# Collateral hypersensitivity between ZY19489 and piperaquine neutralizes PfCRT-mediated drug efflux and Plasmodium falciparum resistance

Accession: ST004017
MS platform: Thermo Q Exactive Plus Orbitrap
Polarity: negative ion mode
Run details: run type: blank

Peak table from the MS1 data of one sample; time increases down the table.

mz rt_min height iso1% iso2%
289.167 15.05 1.7e5 - -
195.027 15.05 1.5e5 - -
323.132 15.05 1.5e5 19 18
495.082 15.05 1.3e5 21 -
304.177 15.05 9.8e4 - -
153.016 15.05 9.6e4 - -
221.024 15.05 9.2e4 - -
284.115 15.05 8.8e4 - -
179.015 15.05 8.5e4 - -
187.062 15.05 8.1e4 - -
163.040 15.05 7.7e4 - -
439.160 15.05 7.2e4 - -
360.131 15.05 6.7e4 - -
217.051 15.05 6.0e4 - -
193.034 15.05 5.8e4 - -
410.150 15.05 5.5e4 - -
130.018 15.05 5.2e4 - -
207.030 15.06 2.4e5 11 -
163.061 15.06 2.3e5 - -
481.085 15.06 2.1e5 21 -
129.056 15.06 2.1e5 - -
123.626 15.06 1.3e5 - -
411.146 15.06 6.3e4 - -
275.151 15.06 5.7e4 - -
151.040 15.06 5.5e4 - -
480.089 15.06 5.1e4 - -
337.148 15.08 5.4e4 - -
455.230 15.09 1.5e5 28 -
465.231 15.10 5.1e4 - -
286.240 15.13 5.2e5 18 -
271.121 15.13 1.7e5 - -
263.112 15.13 1.2e5 - -
284.224 15.13 7.7e4 - -
239.091 15.13 5.3e4 - -
202.114 15.14 5.2e5 9 36
241.106 15.14 3.1e5 11 8
316.124 15.14 2.1e5 - -
317.121 15.14 2.0e5 9 -
326.203 15.14 1.7e5 - -
357.050 15.14 1.4e5 - -
287.129 15.14 1.3e5 - -
286.133 15.14 9.6e4 - -
139.077 15.14 7.0e4 - -
341.195 15.14 6.9e4 - -
174.961 15.14 6.4e4 - -
158.817 15.14 5.9e4 - -
229.106 15.14 5.8e4 - -
121.030 15.15 5.8e5 - -
264.131 15.15 4.8e5 10 20
246.121 15.15 3.3e5 11 24
358.225 15.15 9.9e4 - -
167.072 15.15 7.3e4 - -
333.193 15.15 7.1e4 - -
245.121 15.15 7.1e4 - -
185.099 15.15 7.1e4 - -
169.062 15.15 7.1e4 - -
221.121 15.15 7.0e4 - -
315.128 15.15 6.9e4 - -
293.120 15.15 5.8e4 - -
262.116 15.15 5.6e4 - -
179.035 15.16 3.6e5 11 -
217.126 15.16 8.8e4 - -
392.267 15.16 6.2e4 - -
263.135 15.16 5.5e4 - -
388.272 15.17 2.3e5 22 -
159.107 15.17 1.9e5 - -
159.124 15.17 1.0e5 - -
159.117 15.17 9.8e4 - -
159.089 15.17 6.0e4 - -
131.072 15.18 3.2e5 - -
261.096 15.18 1.6e5 - -
159.108 15.18 7.9e4 - -
159.049 15.18 5.3e4 - -
159.095 15.18 5.2e4 - -
401.340 15.19 1.1e5 31 -
345.277 15.20 2.2e5 21 -
260.100 15.20 6.0e4 - -
242.140 15.21 1.4e5 - -
224.130 15.21 1.0e5 - -
258.135 15.21 9.0e4 - -
165.038 15.21 5.3e4 - -
231.088 15.22 1.1e5 - -
186.078 15.22 9.2e4 - -
316.214 15.22 5.7e4 - -
159.118 15.22 5.4e4 - -
187.098 15.23 5.5e5 10 -
264.138 15.25 1.3e5 16 36
259.098 15.25 1.4e5 - -
181.015 15.25 1.4e5 - -
214.145 15.25 1.1e5 - -
242.213 15.25 7.8e4 - -
232.105 15.25 6.6e4 - -
226.145 15.26 5.7e5 - -
251.112 15.26 3.9e5 8 -
189.094 15.26 2.5e5 - -
227.091 15.26 1.1e5 - -
258.101 15.26 1.1e5 - -
305.198 15.26 8.7e4 - -
188.098 15.26 6.7e4 - -
341.246 15.26 6.6e4 - -
225.005 15.26 6.5e4 - -
313.184 15.26 6.4e4 - -
374.256 15.27 1.1e5 21 -
453.214 15.27 1.0e5 - -
411.146 15.27 6.6e4 - -
171.013 15.27 5.9e4 - -
358.147 15.27 5.8e4 - -
250.116 15.28 1.9e5 - -
387.167 15.28 7.4e4 - -
235.097 15.28 5.9e4 - -
356.194 15.28 5.4e4 - -
358.169 15.28 5.2e4 - -
123.626 15.29 5.0e5 - -
344.136 15.29 4.3e5 17 -
439.160 15.29 2.0e5 25 -
360.131 15.29 2.0e5 - -
455.230 15.29 1.8e5 26 -
480.089 15.29 1.7e5 - -
401.183 15.29 9.9e4 - -
123.016 15.29 9.6e4 - -
179.484 15.29 8.6e4 - -
367.138 15.29 7.0e4 - -
621.274 15.29 6.1e4 - -
385.188 15.30 5.5e5 22 -
603.263 15.30 2.7e5 29 -
793.225 15.30 8.5e4 37 -
322.135 15.30 8.3e4 - -
602.267 15.30 7.1e4 - -
230.140 15.30 6.4e4 - -
397.060 15.30 5.8e4 - -
387.131 15.30 5.5e4 - -
145.090 15.30 5.5e4 - -
473.100 15.30 5.1e4 - -
323.132 15.31 3.5e5 21 -
130.944 15.31 2.8e5 - -
215.093 15.31 1.3e5 - -
163.061 15.31 1.1e5 - -
337.148 15.31 1.0e5 - -
595.277 15.31 5.6e4 - -
357.166 15.32 2.7e5 26 -
471.225 15.32 2.2e5 25 -
166.088 15.32 7.9e4 - -
157.051 15.32 7.3e4 - -
357.089 15.32 6.5e4 - -
186.114 15.33 2.8e5 10 -
357.084 15.33 8.7e4 - -
278.111 15.33 8.6e4 - -
116.072 15.33 6.3e4 - -
193.015 15.35 1.8e5 - -
226.070 15.35 8.3e4 - -
225.114 15.36 5.3e5 13 -
279.107 15.36 1.6e5 - -
185.082 15.36 1.4e5 - -
243.172 15.36 9.4e4 - -
152.020 15.36 7.0e4 - -
203.093 15.36 6.9e4 - -
163.040 15.36 6.6e4 - -
188.093 15.37 1.4e5 - -
261.135 15.37 8.1e4 - -
165.038 15.39 5.1e4 - -
258.208 15.40 5.7e4 - -
233.104 15.41 2.6e5 - -
200.954 15.41 2.4e5 - -
219.028 15.41 2.1e5 15 33
263.035 15.41 1.3e5 - -
204.125 15.41 9.8e4 - -
256.960 15.41 9.6e4 - -
220.027 15.41 7.4e4 - -
199.957 15.41 6.2e4 - -
243.124 15.41 5.4e4 - -
278.942 15.41 5.1e4 - -
141.092 15.42 3.0e5 - -
218.032 15.42 2.8e5 - -
262.039 15.42 2.0e5 - -
198.114 15.42 1.9e5 - -
189.077 15.42 1.7e5 - -
217.035 15.42 1.4e5 - -
261.042 15.42 1.4e5 - -
282.208 15.42 1.3e5 - -
214.969 15.42 1.0e5 - -
238.038 15.42 8.5e4 - -
290.198 15.42 8.2e4 - -
302.162 15.42 8.0e4 - -
197.082 15.42 6.6e4 - -
168.103 15.43 2.1e5 10 -
399.324 15.43 1.4e5 28 -
328.250 15.43 1.1e5 17 -
184.135 15.43 6.0e4 - -
281.123 15.44 8.7e4 - -
170.119 15.45 3.7e5 12 -
521.985 15.45 2.8e5 11 -
191.093 15.45 1.6e5 - -
202.109 15.45 8.3e4 - -
276.107 15.46 1.0e5 - -
357.144 15.47 1.4e5 - -
227.129 15.47 1.3e5 - -
165.020 15.48 3.4e5 8 -
159.067 15.48 2.4e5 - -
473.100 15.48 1.0e5 - -
322.135 15.48 9.5e4 - -
468.225 15.48 9.0e4 43 -
457.209 15.48 8.0e4 - -
196.026 15.48 6.0e4 - -
142.021 15.48 5.8e4 - -
127.002 15.49 8.0e4 - -
137.025 15.49 7.4e4 - -
173.071 15.49 5.2e4 - -
274.167 15.50 5.1e5 15 -
344.136 15.50 3.4e5 17 -
360.131 15.50 1.5e5 18 -
323.132 15.51 3.8e5 16 11
385.188 15.51 3.6e5 21 -
337.148 15.51 1.4e5 22 -
395.153 15.51 1.1e5 21 -
481.085 15.52 5.2e5 19 -
457.246 15.52 3.4e5 27 -
367.138 15.52 9.6e4 - -
401.183 15.52 9.2e4 25 -
482.962 15.52 8.6e4 - -
425.144 15.52 5.1e4 - -
439.160 15.53 2.6e5 22 -
443.230 15.53 1.6e5 - -
397.061 15.53 1.4e5 17 -
595.278 15.54 5.3e5 35 7
602.267 15.54 2.4e5 - -
305.161 15.54 1.8e5 - -
297.144 15.54 1.7e5 14 7
793.224 15.54 1.6e5 34 -
357.145 15.54 9.5e4 - -
297.188 15.54 6.8e4 16 -
423.057 15.54 5.2e4 - -
495.082 15.55 2.3e5 - -
480.089 15.55 1.4e5 - -
297.081 15.55 6.1e4 15 -
297.173 15.55 5.8e4 - -
453.214 15.55 5.6e4 - -
387.167 15.56 1.5e5 18 -
455.230 15.56 1.4e5 23 -
410.150 15.56 8.3e4 - -
264.953 15.56 7.7e4 - -
411.146 15.58 1.0e5 19 36
300.218 15.58 9.5e4 16 -
681.955 15.61 8.5e4 12 -
262.039 15.62 1.6e5 - -
527.972 15.62 7.4e4 12 -
303.193 15.64 3.0e5 15 -
290.162 15.64 5.2e4 - -
286.167 15.65 1.5e5 16 -
289.178 15.66 5.2e4 14 -
357.277 15.73 8.3e4 24 -
306.193 15.73 7.0e4 15 -
292.178 15.75 6.1e4 18 -
282.149 15.79 2.0e5 15 31
411.397 15.80 8.2e4 28 -
349.107 15.80 5.6e4 19 30
359.136 15.83 1.2e5 18 -
301.251 15.85 1.7e5 16 -
361.272 15.85 9.3e4 20 -
516.766 15.85 5.5e4 - -
264.138 15.86 1.0e5 14 32
266.213 15.86 5.3e4 18 -
415.356 15.88 1.9e5 24 3
275.070 15.92 1.8e5 11 -
392.265 16.03 2.5e5 15 -
391.268 16.03 1.1e5 16 35
360.182 16.04 1.0e5 13 -
359.186 16.04 7.9e4 11 17
256.229 16.06 3.3e5 14 -
298.239 16.06 8.0e4 21 -
406.282 16.06 5.8e4 20 -
300.255 16.07 2.0e5 17 -
333.112 16.10 4.8e5 17 32
411.146 16.10 3.9e5 14 3
410.149 16.10 3.0e5 14 19
603.263 16.10 1.8e5 30 7
495.082 16.10 1.4e5 18 -
323.132 16.10 1.1e5 15 7
344.136 16.10 1.1e5 17 -
385.188 16.10 1.0e5 24 -
272.115 16.10 9.7e4 12 -
367.138 16.10 9.7e4 20 -
439.160 16.10 9.3e4 21 -
457.246 16.10 9.1e4 21 -
481.085 16.10 8.5e4 16 -
409.153 16.10 7.3e4 15 59
595.278 16.10 6.5e4 29 -
454.157 16.10 6.4e4 - -
366.142 16.10 5.4e4 - -
602.267 16.10 5.2e4 - -
401.183 16.10 5.1e4 20 -
455.153 16.11 5.9e4 - -
272.224 16.13 6.9e4 17 -
263.035 16.17 3.4e5 - -
272.151 16.19 7.7e4 13 -
397.308 16.20 1.7e5 25 -
399.324 16.25 2.2e5 25 -
385.309 16.25 1.2e5 27 -
270.208 16.26 1.3e5 19 -
375.280 16.27 5.4e4 20 31
296.188 16.30 2.7e5 17 -
356.209 16.30 1.2e5 19 -
260.187 16.30 1.0e5 15 -
254.213 16.30 9.4e4 16 -
268.229 16.30 7.7e4 17 -
255.088 16.30 6.7e4 13 -
292.139 16.31 7.6e4 10 -
415.319 16.32 7.1e4 26 -
263.112 16.36 7.9e4 10 -
350.199 16.36 5.8e4 21 -
293.035 16.36 5.2e4 14 -
301.214 16.36 5.2e4 15 -
293.080 16.37 1.6e5 18 -
364.214 16.37 1.1e5 22 -
250.182 16.37 9.0e4 16 -
395.293 16.39 5.3e4 - -
284.224 16.40 7.2e4 17 -
299.235 16.43 6.7e4 18 -
388.272 16.46 1.5e5 21 -
315.128 16.47 5.4e4 - -
271.121 16.48 9.9e4 10 35
326.203 16.48 7.2e4 14 69
273.114 16.49 5.5e5 9 8
319.214 16.49 5.4e5 17 1
327.200 16.49 3.0e5 16 -
517.424 16.49 1.3e5 31 5
357.050 16.49 1.2e5 11 -
341.196 16.49 1.2e5 20 -
272.117 16.50 4.1e5 8 12
264.132 16.50 3.5e5 - -
317.121 16.50 1.4e5 - -
316.125 16.50 1.4e5 8 5
287.129 16.50 1.0e5 10 -
432.262 16.50 6.5e4 23 -
286.133 16.51 7.1e4 - -
261.135 16.52 8.7e4 14 -
256.156 16.53 1.1e5 14 -
339.146 16.55 7.8e4 19 -
392.265 16.60 1.4e5 16 -
391.268 16.60 6.2e4 16 37
296.188 16.61 1.4e5 19 -
264.245 16.62 6.4e4 19 -
355.141 16.63 1.4e5 18 -
300.219 16.63 1.1e5 19 -
290.198 16.63 5.3e4 - -
357.313 16.70 5.3e5 23 2
282.149 16.70 2.8e5 14 34
406.282 16.70 2.1e5 20 4
359.186 16.70 8.4e4 12 17
393.290 16.70 6.8e4 20 27
268.229 16.71 1.9e5 18 -
360.183 16.71 1.1e5 13 6
272.168 16.71 8.3e4 - -
292.177 16.71 7.3e4 15 -
355.262 16.75 1.7e5 22 -
413.340 16.77 8.0e4 24 -
258.172 16.78 9.3e4 15 -
279.107 16.79 8.6e4 10 -
263.154 16.79 7.2e4 15 31
287.198 16.80 3.9e5 15 -
273.183 16.80 7.8e4 17 -
259.167 16.82 2.8e5 14 -
306.155 16.85 7.0e4 10 -
279.209 16.85 5.2e4 16 -
339.146 16.86 6.7e4 19 -
285.256 16.89 1.0e5 18 -
345.277 16.90 9.9e4 21 -
459.309 16.91 6.8e4 23 -
317.158 16.92 4.4e5 2 25
294.133 16.92 1.7e5 15 -
425.267 16.92 6.4e4 23 -
280.117 16.92 5.4e4 12 -
316.162 16.92 5.3e4 - -
410.076 16.92 5.1e4 14 -
260.046 16.94 1.1e5 - -
262.039 16.97 5.7e5 - -
263.035 16.97 3.7e5 - -
261.042 16.97 3.4e5 - -
305.049 16.97 1.5e5 - -
304.053 16.97 5.9e4 - -
306.046 16.98 1.9e5 - -
326.198 17.01 1.8e5 20 -
307.042 17.01 1.1e5 - -
254.141 17.02 2.0e5 14 -
302.198 17.02 1.6e5 17 -
268.120 17.02 8.6e4 14 -
258.135 17.08 8.9e4 12 -
355.141 17.11 1.7e5 20 -
250.182 17.11 6.4e4 18 -
351.266 17.13 1.0e5 23 -
264.034 17.13 5.6e4 - -
392.265 17.17 1.7e5 17 -
391.268 17.17 9.3e4 16 30
310.239 17.19 2.3e5 20 -
314.235 17.19 5.2e4 21 -
404.287 17.21 7.0e4 - -
382.259 17.22 7.6e4 23 -
314.271 17.22 6.0e4 18 -
324.255 17.24 9.6e4 22 -
459.382 17.24 5.1e4 25 -
303.193 17.26 1.1e5 15 -
